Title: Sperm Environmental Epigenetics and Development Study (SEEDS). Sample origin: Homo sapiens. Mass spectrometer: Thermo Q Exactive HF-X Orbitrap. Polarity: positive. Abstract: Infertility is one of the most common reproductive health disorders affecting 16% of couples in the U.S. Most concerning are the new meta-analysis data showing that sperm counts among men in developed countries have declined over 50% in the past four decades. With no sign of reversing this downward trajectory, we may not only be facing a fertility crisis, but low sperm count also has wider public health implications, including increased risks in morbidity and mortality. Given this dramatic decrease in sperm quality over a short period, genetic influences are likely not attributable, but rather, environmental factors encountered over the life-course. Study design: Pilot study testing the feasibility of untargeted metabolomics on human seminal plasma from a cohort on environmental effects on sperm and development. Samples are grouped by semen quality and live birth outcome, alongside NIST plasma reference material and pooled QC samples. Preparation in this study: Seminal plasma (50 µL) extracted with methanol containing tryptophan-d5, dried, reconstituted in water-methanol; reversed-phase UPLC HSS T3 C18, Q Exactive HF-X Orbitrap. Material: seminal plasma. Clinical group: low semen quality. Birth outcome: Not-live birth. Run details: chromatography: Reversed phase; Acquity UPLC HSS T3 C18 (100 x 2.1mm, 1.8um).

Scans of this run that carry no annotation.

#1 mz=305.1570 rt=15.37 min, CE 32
51.9404; I=0.07
67.9351; I=0.11
84.9377; I=0.04
201.8663; I=0.13
202.8734; I=0.32
203.8807; I=0.12
216.8894; I=0.06
218.8687; I=0.44
219.8744; I=0.17
220.8840; I=0.52
221.8858; I=0.05
230.8699; I=0.04
234.9000; I=0.10
242.9041; I=0.07
272.9564; I=0.03
276.8522; I=0.04
290.9613; I=0.17
305.1595; I=1.00

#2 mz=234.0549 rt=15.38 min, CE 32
55.9346; I=0.13
56.9652; I=0.09
60.0091; I=0.08
71.9295; I=0.08
72.9376; I=0.18
80.9484; I=0.20
90.9481; I=0.23
132.9595; I=0.09
145.0492; I=1.00
158.9746; I=0.08
174.0524; I=0.12
177.9564; I=0.12
202.0488; I=0.29

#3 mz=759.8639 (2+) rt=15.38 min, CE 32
291.8053; I=0.06
307.8030; I=0.05
397.9057; I=0.05
405.8754; I=0.11
423.8833; I=0.05
435.9214; I=0.10
437.9203; I=0.05
439.9150; I=0.25
453.9287; I=0.11
538.8658; I=0.05
584.9004; I=0.07
596.8954; I=0.19
597.9005; I=0.09
598.8910; I=1.00
599.8913; I=0.31
600.8911; I=0.07
757.8652; I=0.17
920.8365; I=0.11

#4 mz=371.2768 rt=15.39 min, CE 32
73.0470; I=0.06
80.9480; I=0.03
89.0602; I=0.01
91.0578; I=0.04
133.0354; I=0.02
161.0295; I=0.20
202.8729; I=0.04
218.8693; I=0.02
220.8843; I=0.02
268.9804; I=0.01
285.0103; I=0.07
286.8659; I=0.01
304.9402; I=0.05
310.9349; I=0.03
312.3010; I=0.05
322.9494; I=0.05
355.0742; I=0.04
371.2787; I=1.00

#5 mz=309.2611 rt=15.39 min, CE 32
72.9374; I=0.22
80.9483; I=0.18
99.0631; I=0.14
190.8740; I=0.18
191.8820; I=0.07
206.8689; I=0.14
207.8773; I=0.10
208.8835; I=0.51
218.8687; I=0.09
221.1535; I=0.09
224.8792; I=0.12
236.8799; I=0.13
262.8370; I=0.08
262.8909; I=0.13
264.9144; I=0.08
277.2168; I=0.08
294.9568; I=0.13
309.2645; I=1.00

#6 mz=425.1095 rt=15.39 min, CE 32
71.0863; I=0.04
80.9478; I=0.07
100.1138; I=0.04
281.1380; I=0.13
365.1922; I=0.44
420.6627; I=0.04
425.1069; I=1.00

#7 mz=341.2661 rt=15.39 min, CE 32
60.9290; I=0.02
80.9474; I=0.03
127.9245; I=0.02
132.0480; I=0.02
191.1067; I=0.02
285.1726; I=0.05
306.9374; I=0.02
309.1628; I=0.02
341.2661; I=1.00

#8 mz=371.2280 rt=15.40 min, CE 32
73.0469; I=0.71
80.9487; I=0.20
82.9451; I=0.16
91.0574; I=0.60
161.0307; I=0.47
202.8751; I=0.55
218.8713; I=0.25
220.8849; I=0.30
266.9975; I=0.18
268.2689; I=0.16
285.0099; I=0.89
304.9404; I=0.67
310.9341; I=0.43
311.2974; I=1.00
312.3013; I=0.44
322.9513; I=0.91
335.3904; I=0.14
355.0688; I=0.80

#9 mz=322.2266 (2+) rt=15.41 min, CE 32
72.9373; I=0.14
80.9482; I=0.20
84.9374; I=0.16
188.8572; I=0.12
190.8736; I=0.47
200.8779; I=0.08
206.8691; I=0.22
208.8843; I=0.82
218.8690; I=0.28
220.8823; I=0.12
224.8794; I=0.17
288.9704; I=0.09
290.9251; I=0.20
307.9426; I=0.11
308.9354; I=1.00
508.6858; I=0.08
623.8474; I=0.11

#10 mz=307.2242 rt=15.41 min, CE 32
80.9471; I=0.03
112.1409; I=0.01
121.0997; I=0.02
202.8709; I=0.04
203.8695; I=0.02
204.8698; I=0.03
218.8662; I=0.03
220.8769; I=0.06
222.8796; I=0.04
260.8912; I=0.02
278.8449; I=0.04
307.2200; I=1.00

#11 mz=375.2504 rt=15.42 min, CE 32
80.9483; I=0.01
249.1076; I=0.01
343.2142; I=0.01
361.2345; I=0.02
375.2505; I=1.00

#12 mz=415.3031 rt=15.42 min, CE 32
91.0550; I=0.02
123.0248; I=0.03
209.8280; I=0.01
282.2780; I=0.01
319.0749; I=0.01
415.3039; I=1.00

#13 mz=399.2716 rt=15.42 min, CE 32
80.9481; I=1.00
339.3252; I=0.72
367.2218; I=0.84

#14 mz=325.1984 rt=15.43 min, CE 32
51.9404; I=0.13
67.9351; I=0.19
80.9479; I=0.32
84.9378; I=0.20
201.8651; I=0.14
202.8738; I=0.92
203.8786; I=0.22
218.8675; I=0.57
219.8737; I=0.18
220.8842; I=1.00
221.8855; I=0.12
242.9050; I=0.15
278.9435; I=0.36
290.9612; I=0.47
296.9524; I=0.75
297.9526; I=0.12
308.9749; I=0.62
314.9656; I=0.44

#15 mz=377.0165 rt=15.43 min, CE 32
202.8727; I=0.36
250.1149; I=0.21
278.9440; I=0.30
296.9538; I=0.46
340.4033; I=0.57
346.9152; I=0.26
348.4159; I=0.29
349.4071; I=1.00
363.1927; I=0.23

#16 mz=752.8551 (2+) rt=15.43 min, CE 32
380.7384; I=0.08
405.8765; I=0.09
437.9219; I=0.12
439.9145; I=0.47
453.9285; I=0.11
538.8724; I=0.08
552.8642; I=0.08
584.9020; I=0.10
585.9020; I=0.08
596.8952; I=0.14
597.9003; I=0.08
598.8918; I=1.00
599.8864; I=0.29
600.8889; I=0.09
612.9017; I=0.09
711.8141; I=0.12
757.8523; I=0.14
814.7934; I=0.10

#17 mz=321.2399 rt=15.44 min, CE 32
204.8737; I=0.01
321.2405; I=1.00

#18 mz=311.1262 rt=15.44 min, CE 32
80.9479; I=0.02
109.1023; I=0.02
123.1182; I=0.02
142.9386; I=0.56
184.0744; I=0.02
225.0438; I=0.03
241.0403; I=0.03
282.8488; I=0.03
311.1294; I=1.00

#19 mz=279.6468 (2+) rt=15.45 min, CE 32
81.0702; I=0.07
104.1074; I=0.14
112.9908; I=0.09
129.5251; I=0.12
148.5320; I=0.41
149.0235; I=1.00
157.5375; I=0.28
184.0732; I=0.18
208.8860; I=0.10
217.0013; I=0.14
233.0710; I=0.08
235.0116; I=0.15
240.1003; I=0.14
242.6296; I=0.07
247.0119; I=0.12
270.6425; I=0.12
279.6475; I=0.56
319.1954; I=0.14

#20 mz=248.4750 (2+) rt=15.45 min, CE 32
80.9480; I=0.37
99.0808; I=0.59
159.0664; I=0.70
163.0402; I=0.25
170.9585; I=0.41
174.9012; I=0.22
188.9694; I=0.65
189.0191; I=0.41
192.9106; I=0.27
202.8953; I=0.86
202.9832; I=0.50
206.9775; I=0.25
216.0194; I=0.36
217.0137; I=0.24
220.9058; I=1.00
220.9937; I=0.33
227.4530; I=0.31
234.0428; I=0.22

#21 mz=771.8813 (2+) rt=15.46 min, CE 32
435.9206; I=0.23
437.9168; I=0.14
439.9178; I=0.57
582.8972; I=0.13
584.9122; I=0.29
594.8983; I=0.16
596.8893; I=0.41
598.8882; I=1.00
599.8889; I=0.15
600.8864; I=0.15
612.9003; I=0.25
626.8982; I=0.25
743.8801; I=0.25
755.8748; I=0.23
757.8790; I=0.34
758.8471; I=0.15
914.8475; I=0.21
916.8301; I=0.25

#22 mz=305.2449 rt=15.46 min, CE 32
51.9406; I=0.09
67.9353; I=0.16
84.9383; I=0.07
201.8656; I=0.21
202.8728; I=0.45
203.8795; I=0.17
216.8902; I=0.09
217.8613; I=0.05
218.8684; I=0.60
219.8748; I=0.23
220.8836; I=0.72
221.8837; I=0.11
230.8683; I=0.06
234.8999; I=0.10
242.9058; I=0.07
276.8541; I=0.08
290.9638; I=0.20
305.2480; I=1.00

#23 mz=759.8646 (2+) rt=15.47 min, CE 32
291.8039; I=0.06
397.9043; I=0.06
405.8743; I=0.13
423.8875; I=0.05
435.9212; I=0.09
437.9208; I=0.06
439.9159; I=0.25
440.9213; I=0.05
453.9294; I=0.11
584.8969; I=0.09
596.8964; I=0.18
597.9009; I=0.09
598.8913; I=1.00
599.8915; I=0.31
600.8948; I=0.07
612.8884; I=0.05
757.8646; I=0.18
920.8394; I=0.10

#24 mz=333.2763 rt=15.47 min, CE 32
80.9484; I=0.01
95.0859; I=0.01
98.9842; I=0.01
202.8763; I=0.01
207.0633; I=0.01
216.2252; I=0.01
218.8685; I=0.05
220.8836; I=0.02
287.1295; I=0.02
333.2769; I=1.00

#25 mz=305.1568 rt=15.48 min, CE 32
51.9402; I=0.07
67.9350; I=0.14
84.9382; I=0.03
201.8652; I=0.16
202.8739; I=0.29
203.8788; I=0.10
216.8874; I=0.06
217.8603; I=0.04
218.8680; I=0.42
219.8744; I=0.14
220.8839; I=0.52
221.8849; I=0.06
230.8687; I=0.04
234.8987; I=0.09
242.9055; I=0.06
276.8549; I=0.05
290.9635; I=0.15
305.1592; I=1.00

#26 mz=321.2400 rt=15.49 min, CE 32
80.3145; I=0.01
321.2406; I=1.00

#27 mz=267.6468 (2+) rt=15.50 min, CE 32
86.0964; I=0.23
104.1068; I=0.10
112.9905; I=0.15
120.5186; I=0.32
124.9992; I=0.16
129.5246; I=0.55
148.5322; I=0.61
157.5377; I=0.58
181.0253; I=0.13
184.0735; I=0.77
240.0995; I=1.00
258.6408; I=0.17
267.6468; I=0.35
285.1735; I=0.12
295.1941; I=0.56
313.2045; I=0.97
314.2088; I=0.11
331.2145; I=0.11

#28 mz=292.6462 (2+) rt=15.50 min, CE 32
57.0700; I=0.13
71.0858; I=0.12
85.1007; I=0.07
86.0965; I=0.11
95.0855; I=0.09
125.0001; I=0.08
181.0237; I=0.10
184.0739; I=0.09
189.0052; I=0.08
202.8743; I=0.07
220.8835; I=0.09
240.0995; I=1.00
241.1057; I=0.06
256.0173; I=0.21
257.0063; I=0.07
258.0042; I=0.08
314.0292; I=0.18
331.1760; I=0.08

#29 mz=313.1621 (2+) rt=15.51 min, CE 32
57.0338; I=0.32
57.0702; I=1.00
67.0544; I=0.17
69.0700; I=0.22
71.0856; I=0.85
81.0700; I=0.40
83.0856; I=0.34
85.1012; I=0.59
91.0544; I=0.22
95.0856; I=0.67
97.1013; I=0.23
109.1013; I=0.41
123.1171; I=0.20
239.2368; I=0.20
257.2482; I=0.30
281.0532; I=0.14
299.0612; I=0.60
313.1635; I=0.50

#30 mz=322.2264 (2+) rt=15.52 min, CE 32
57.0702; I=0.14
71.0857; I=0.12
81.0700; I=0.04
85.1013; I=0.07
95.0856; I=0.08
112.0282; I=0.30
131.0017; I=0.31
149.0119; I=0.08
217.1273; I=0.53
217.6295; I=0.10
223.0490; I=0.19
267.1630; I=0.19
285.1735; I=0.22
285.2424; I=0.05
322.2268; I=1.00
341.2007; I=0.04
359.2104; I=0.27
360.2164; I=0.04

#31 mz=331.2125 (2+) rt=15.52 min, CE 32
57.0701; I=0.58
71.0856; I=0.53
81.0699; I=0.23
85.1012; I=0.30
95.0856; I=0.53
109.1013; I=0.28
166.9846; I=0.25
208.9958; I=0.20
211.2050; I=0.27
241.0218; I=0.39
267.1624; I=0.22
285.1741; I=0.53
285.2444; I=0.42
331.2160; I=0.45
359.1727; I=0.35
377.1827; I=1.00
433.2094; I=0.38
451.2194; I=0.25

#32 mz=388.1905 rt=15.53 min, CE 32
55.9347; I=0.16
71.9294; I=0.08
72.9371; I=0.14
89.9403; I=0.05
90.9477; I=0.14
102.9478; I=0.06
113.9767; I=0.07
128.9632; I=0.08
129.9708; I=0.06
267.1647; I=0.10
268.1666; I=0.33
285.1739; I=0.29
286.1768; I=1.00
300.2055; I=0.06
303.1841; I=0.07
304.1869; I=0.22
342.2035; I=0.22
356.1704; I=0.06

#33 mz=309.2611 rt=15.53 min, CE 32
63.0421; I=0.01
72.9375; I=0.01
81.0522; I=0.02
99.0629; I=0.08
190.8744; I=0.01
191.8819; I=0.01
208.8839; I=0.02
221.1526; I=0.01
235.2259; I=0.01
262.8953; I=0.01
291.2515; I=0.02
294.9593; I=0.01
309.2638; I=1.00

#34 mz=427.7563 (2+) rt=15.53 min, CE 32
86.0962; I=0.11
95.0856; I=0.05
166.9841; I=0.08
167.1042; I=0.27
184.0733; I=0.09
184.9510; I=1.00
185.9495; I=0.16
189.0163; I=0.14
240.0985; I=0.21
285.2421; I=0.52
286.2469; I=0.08
301.1458; I=0.20
315.1200; I=0.31
395.1510; I=0.13
405.2150; I=0.07
478.3266; I=0.14
479.3302; I=0.05
552.2639; I=0.07

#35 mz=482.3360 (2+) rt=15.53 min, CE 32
71.0857; I=0.34
81.0701; I=0.18
85.1013; I=0.23
95.0858; I=0.39
109.1017; I=0.25
211.2059; I=0.59
226.1133; I=0.31
241.0219; I=0.21
285.2425; I=1.00
286.2464; I=0.21
331.2128; I=0.49
331.7147; I=0.14
359.1718; I=0.40
375.1829; I=0.13
377.1839; I=0.65
378.1864; I=0.14
433.2093; I=0.33
451.2210; I=0.53

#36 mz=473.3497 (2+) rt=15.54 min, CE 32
71.0854; I=0.04
80.9479; I=0.06
112.0280; I=0.13
131.0021; I=0.06
217.1273; I=0.23
217.6289; I=0.04
223.0484; I=0.09
267.1656; I=0.04
285.1738; I=0.07
322.2264; I=1.00
322.7274; I=0.22
359.2130; I=0.09
473.3549; I=0.13

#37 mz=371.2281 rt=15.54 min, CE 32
73.0468; I=0.08
91.0573; I=0.05
133.0350; I=0.12
143.0187; I=0.04
161.0296; I=1.00
202.8733; I=0.05
220.8809; I=0.03
285.0096; I=0.10
304.9396; I=0.06
310.9315; I=0.04
311.2962; I=0.05
322.9517; I=0.06
353.2165; I=0.04
355.0670; I=0.08
371.2278; I=0.34

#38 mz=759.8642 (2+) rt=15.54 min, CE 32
291.8061; I=0.05
307.8003; I=0.05
397.9042; I=0.05
405.8733; I=0.11
435.9217; I=0.11
437.9192; I=0.05
439.9160; I=0.24
440.9192; I=0.05
453.9299; I=0.11
538.8696; I=0.05
584.8985; I=0.07
596.8963; I=0.19
597.9036; I=0.08
598.8911; I=1.00
599.8914; I=0.30
600.8893; I=0.07
757.8666; I=0.17
920.8397; I=0.12

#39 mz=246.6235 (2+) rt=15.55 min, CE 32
136.9314; I=0.28
154.9425; I=0.25
157.0858; I=0.35
171.0052; I=0.21
183.9116; I=0.51
189.0166; I=0.26
199.9416; I=0.20
201.0168; I=0.42
203.0329; I=0.24
210.9679; I=0.20
213.9568; I=0.26
215.0332; I=0.25
215.0891; I=0.26
217.9546; I=0.28
219.0273; I=0.87
233.0428; I=1.00
431.1864; I=0.21
449.1981; I=0.45

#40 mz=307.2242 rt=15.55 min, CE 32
80.9478; I=0.39
84.9385; I=0.21
95.9515; I=0.19
123.0435; I=0.20
202.8730; I=0.56
203.8716; I=0.34
204.8725; I=0.44
206.8864; I=0.23
216.9390; I=0.32
218.8677; I=0.41
220.8786; I=1.00
221.8796; I=0.30
222.8825; I=0.77
278.8513; I=0.30

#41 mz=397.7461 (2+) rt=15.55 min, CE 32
57.0702; I=0.09
80.9482; I=0.10
92.0262; I=0.09
133.4175; I=0.08
186.9477; I=1.00
187.9493; I=0.15
201.2185; I=0.09
201.4649; I=0.08
221.8571; I=0.10
285.2439; I=0.12
375.1428; I=0.10
397.7404; I=0.21
449.1971; I=0.21

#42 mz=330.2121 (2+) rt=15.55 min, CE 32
98.9838; I=0.05
206.0063; I=0.09
237.1274; I=0.21
315.1744; I=1.00

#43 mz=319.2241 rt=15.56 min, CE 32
51.9405; I=0.11
67.9351; I=0.14
84.9380; I=0.13
102.9486; I=0.10
201.8636; I=0.19
202.8730; I=0.63
203.8787; I=0.18
216.8899; I=0.07
218.8681; I=0.79
219.8725; I=0.21
220.8838; I=1.00
221.8842; I=0.09
230.8679; I=0.06
232.8851; I=0.06
234.9012; I=0.12
242.9050; I=0.06
304.9403; I=0.34
319.2267; I=0.79

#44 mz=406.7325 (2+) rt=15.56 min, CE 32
71.0845; I=0.15
75.5959; I=0.14
124.0412; I=0.14
127.1103; I=0.18
149.0230; I=0.80
150.9919; I=0.20
152.9851; I=0.20
167.0349; I=0.17
194.9804; I=0.34
195.9794; I=0.50
196.9743; I=0.61
258.0882; I=0.14
285.2421; I=1.00
286.2468; I=0.35
360.1750; I=0.24
382.1187; I=0.18

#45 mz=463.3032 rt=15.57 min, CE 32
80.9479; I=0.02
111.0426; I=0.02
182.8239; I=0.02
223.0585; I=0.01
463.2992; I=1.00

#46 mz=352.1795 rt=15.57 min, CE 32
80.9473; I=0.04
203.8738; I=0.05
219.8684; I=0.05
221.8845; I=0.07
247.1100; I=0.04
261.1251; I=0.07
305.9406; I=0.07
323.9549; I=0.10
337.1564; I=1.00
352.1795; I=0.88

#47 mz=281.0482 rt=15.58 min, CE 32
57.0703; I=0.56
69.0701; I=0.85
80.9476; I=0.82
81.0694; I=0.98
83.0855; I=0.68
93.0701; I=0.63
95.0855; I=0.99
109.1011; I=0.67
165.0912; I=0.58
180.8874; I=0.92
208.8842; I=1.00
213.9387; I=0.50
215.9568; I=0.53
217.9521; I=0.53
226.8934; I=0.94
238.8911; I=0.64
271.9791; I=0.61
281.0479; I=0.65

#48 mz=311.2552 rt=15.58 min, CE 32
57.0705; I=0.35
69.0697; I=0.41
80.9481; I=0.51
91.0579; I=0.44
95.0856; I=0.62
97.1009; I=0.45
107.0513; I=0.36
202.8736; I=0.37
225.0434; I=1.00
241.0392; I=0.46

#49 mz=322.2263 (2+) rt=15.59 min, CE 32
72.9373; I=0.16
80.9477; I=0.19
84.9378; I=0.17
134.7265; I=0.08
144.9955; I=0.10
160.5707; I=0.07
190.8729; I=0.42
191.8809; I=0.12
206.8696; I=0.21
208.8837; I=0.88
218.8698; I=0.25
220.8828; I=0.21
224.8785; I=0.20
252.8695; I=0.08
290.6121; I=0.09
290.9264; I=0.14
308.9364; I=1.00

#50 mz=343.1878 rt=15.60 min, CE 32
57.0699; I=0.38
80.9479; I=0.44
100.1123; I=0.47
139.0025; I=0.72
157.0146; I=0.85
169.8047; I=0.34
240.2305; I=1.00
276.9522; I=0.36
283.2637; I=0.95

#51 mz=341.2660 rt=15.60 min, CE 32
57.0699; I=0.01
80.9477; I=0.01
95.0864; I=0.01
219.2037; I=0.01
312.9241; I=0.01
341.2670; I=1.00

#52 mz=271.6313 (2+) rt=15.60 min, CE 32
57.0704; I=0.33
62.0608; I=0.22
71.0858; I=0.27
105.0339; I=0.20
136.9307; I=0.23
180.9621; I=0.22
210.9725; I=0.24
214.9147; I=0.35
216.8788; I=0.22
218.8903; I=0.39
224.9530; I=0.48
238.9646; I=0.27
244.2646; I=0.31
253.1991; I=0.22
257.0305; I=0.27
345.2097; I=0.68
481.2042; I=1.00
499.2121; I=0.51

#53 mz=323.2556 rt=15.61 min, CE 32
72.9369; I=0.35
80.9481; I=0.19
84.9381; I=0.22
190.8734; I=0.46
202.8760; I=0.12
206.8667; I=0.30
207.8754; I=0.14
208.8831; I=1.00
209.8878; I=0.17
218.8651; I=0.38
220.8827; I=0.24
224.8804; I=0.12
236.8782; I=0.14
248.8774; I=0.13
250.8969; I=0.13
290.9262; I=0.16
308.9356; I=0.72
309.9363; I=0.11

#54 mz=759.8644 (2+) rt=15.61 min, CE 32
291.8061; I=0.07
307.8002; I=0.05
397.9091; I=0.05
405.8740; I=0.12
423.8836; I=0.06
435.9210; I=0.12
439.9152; I=0.25
440.9155; I=0.05
453.9303; I=0.11
538.8712; I=0.06
584.9012; I=0.07
596.8965; I=0.18
597.9009; I=0.08
598.8909; I=1.00
599.8926; I=0.28
600.8940; I=0.06
757.8655; I=0.18
920.8368; I=0.11

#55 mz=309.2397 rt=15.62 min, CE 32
55.9341; I=0.12
72.9362; I=0.42
80.9469; I=0.34
90.9466; I=0.15
190.8694; I=0.49
191.8759; I=0.29
206.8655; I=0.40
207.8725; I=0.14
208.8842; I=1.00
218.8646; I=0.27
223.9921; I=0.11
224.8749; I=0.23
226.8906; I=0.17
236.8747; I=0.24
262.8895; I=0.40
276.9513; I=0.14
277.2109; I=0.14
294.9500; I=0.40

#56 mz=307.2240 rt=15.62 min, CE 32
67.9341; I=0.03
80.9466; I=0.05
84.9373; I=0.02
178.9021; I=0.02
202.8709; I=0.05
203.8734; I=0.04
204.8710; I=0.04
206.8879; I=0.04
218.8671; I=0.05
219.8680; I=0.02
220.8851; I=0.09
221.8807; I=0.03
222.8804; I=0.07
278.8478; I=0.03
292.9746; I=0.02
307.2209; I=1.00

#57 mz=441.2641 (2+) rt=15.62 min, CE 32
80.9475; I=0.03
98.3202; I=0.01
170.6377; I=0.01
180.4173; I=0.01
215.9347; I=0.01
302.8017; I=0.01
398.9063; I=0.01
441.2700; I=1.00
859.5295; I=0.10
860.5294; I=0.04

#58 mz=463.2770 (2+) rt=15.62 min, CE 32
80.9475; I=0.01
87.3407; I=0.01
89.6597; I=0.01
133.9931; I=0.01
410.6144; I=0.01
463.2837; I=1.00
903.5623; I=0.08
904.5599; I=0.04

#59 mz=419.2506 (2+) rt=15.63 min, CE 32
71.0851; I=0.05
80.9477; I=0.04
85.1014; I=0.05
107.0492; I=1.00
121.0648; I=0.03
149.0597; I=0.23
815.5114; I=0.14
816.5081; I=0.04

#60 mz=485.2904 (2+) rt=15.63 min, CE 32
73.3832; I=0.01
80.9477; I=0.02
82.9448; I=0.02
89.0600; I=0.01
133.0865; I=0.02
211.8790; I=0.01
216.9981; I=0.01
302.8015; I=0.01
313.9640; I=0.01
392.6850; I=0.01
398.0416; I=0.01
485.2916; I=1.00
947.5968; I=0.09
948.5797; I=0.04
